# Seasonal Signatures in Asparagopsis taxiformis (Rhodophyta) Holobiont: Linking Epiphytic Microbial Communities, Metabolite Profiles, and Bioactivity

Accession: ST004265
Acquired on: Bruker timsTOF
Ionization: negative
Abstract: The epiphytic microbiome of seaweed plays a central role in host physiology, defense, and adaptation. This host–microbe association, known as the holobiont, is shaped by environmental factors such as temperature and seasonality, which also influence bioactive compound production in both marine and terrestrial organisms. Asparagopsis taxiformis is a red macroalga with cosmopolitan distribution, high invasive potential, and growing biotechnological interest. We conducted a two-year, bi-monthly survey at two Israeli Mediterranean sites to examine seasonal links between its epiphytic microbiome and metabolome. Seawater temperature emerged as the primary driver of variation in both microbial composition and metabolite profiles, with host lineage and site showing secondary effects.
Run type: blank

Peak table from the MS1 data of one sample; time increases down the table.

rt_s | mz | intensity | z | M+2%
21 | 308.8838 | 1.7e3 | - | -
28 | 119.9471 | 1.6e4 | - | -
29 | 126.9051 | 2.7e4 | - | -
29 | 116.9726 | 3.3e3 | - | -
30 | 249.1266 | 9.6e3 | - | -
30 | 120.0667 | 4.3e3 | - | -
30 | 118.9518 | 3.4e3 | - | -
30 | 148.0617 | 2.8e3 | - | -
30 | 352.8630 | 2.8e3 | - | -
30 | 286.8911 | 2.7e3 | - | -
30 | 392.8556 | 2.4e3 | - | -
30 | 458.8275 | 2.2e3 | - | -
31 | 400.8682 | 1.0e4 | - | -
31 | 294.9041 | 8.1e3 | - | -
31 | 420.1873 | 6.9e3 | - | -
31 | 186.1136 | 6.1e3 | - | -
31 | 440.8604 | 5.3e3 | - | -
31 | 506.8318 | 3.7e3 | - | -
31 | 612.7966 | 3.4e3 | - | -
31 | 347.8864 | 2.4e3 | - | -
31 | 246.8983 | 1.9e3 | - | -
31 | 367.8832 | 1.7e3 | - | -
32 | 334.8965 | 1.0e4 | - | -
32 | 312.9147 | 5.2e3 | - | -
32 | 344.8780 | 2.1e3 | - | -
32 | 416.8416 | 1.9e3 | - | -
32 | 310.8781 | 1.7e3 | - | -
32 | 311.8925 | 1.7e3 | - | -
34 | 417.8566 | 1.9e3 | - | -
34 | 291.8962 | 1.8e3 | - | -
35 | 364.8740 | 1.9e3 | - | -
39 | 140.9784 | 1.9e3 | - | -
57 | 142.9962 | 1.9e3 | - | -
65 | 140.9784 | 1.9e3 | - | -
93 | 174.9927 | 1.8e3 | - | -
105 | 142.9962 | 1.7e3 | - | -
123 | 264.9260 | 2.3e3 | - | -
128 | 116.9506 | 1.7e3 | - | -
153 | 142.9964 | 1.8e3 | - | -
158 | 341.8695 | 2.1e3 | - | -
